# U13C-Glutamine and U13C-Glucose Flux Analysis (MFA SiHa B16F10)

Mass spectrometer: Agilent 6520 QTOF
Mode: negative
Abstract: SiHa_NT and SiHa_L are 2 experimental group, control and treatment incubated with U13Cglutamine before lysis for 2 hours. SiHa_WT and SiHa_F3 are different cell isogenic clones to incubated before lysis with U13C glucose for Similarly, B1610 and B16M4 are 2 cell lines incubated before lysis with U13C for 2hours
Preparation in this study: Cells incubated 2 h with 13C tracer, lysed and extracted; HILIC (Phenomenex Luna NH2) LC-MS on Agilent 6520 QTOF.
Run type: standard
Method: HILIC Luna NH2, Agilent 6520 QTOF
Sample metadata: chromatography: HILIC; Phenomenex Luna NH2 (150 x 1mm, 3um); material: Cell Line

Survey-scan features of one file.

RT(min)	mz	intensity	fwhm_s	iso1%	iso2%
17.16	232.925	2.0e5	202	-	-
17.16	310.903	1.8e5	196	-	-
17.16	412.826	1.1e5	122	30	26
17.16	294.890	7.5e4	202	16	-
17.16	550.771	6.0e4	128	-	-
17.16	233.925	3.1e4	300	-	-
17.16	234.923	2.4e4	128	-	-
17.16	630.747	1.5e4	198	-	-
17.16	433.834	8.2e3	188	-	-
17.16	136.937	7.5e3	904	-	-
17.16	330.999	6.1e3	322	27	-
17.16	494.800	5.0e3	94	-	-
17.16	690.720	4.0e3	124	39	33
17.17	293.892	9.0e4	128	-	-
17.17	312.901	3.0e4	196	18	-
17.17	214.915	1.3e4	202	-	-
17.17	173.958	5.0e3	616	-	-
17.17	356.856	4.6e3	112	-	-
17.17	416.826	3.8e3	59	-	-
17.19	670.705	1.1e4	128	-	-
17.24	450.932	4.7e3	143	-	-
17.32	632.747	3.2e3	62	-	-
17.34	431.836	3.7e4	122	-	-
17.34	415.828	7.9e3	224	-	-
17.34	374.866	5.4e3	91	-	-
17.36	337.899	5.6e3	136	-	-
17.36	296.889	5.5e3	78	-	-
17.36	334.849	5.3e3	501	-	-
17.39	493.801	9.9e3	196	-	-
17.56	258.924	3.4e3	26	-	-
17.57	534.811	8.1e3	96	-	-
17.64	395.875	4.0e3	26	-	-
17.74	554.776	3.9e3	7	-	-
17.77	810.649	3.7e3	120	-	-
17.82	404.981	4.5e3	146	-	-
17.91	510.812	6.0e3	188	-	-
17.92	551.771	2.5e4	202	-	-
17.92	295.890	1.1e4	104	-	-
17.92	631.747	6.0e3	405	-	-
17.92	434.833	4.1e3	172	-	-
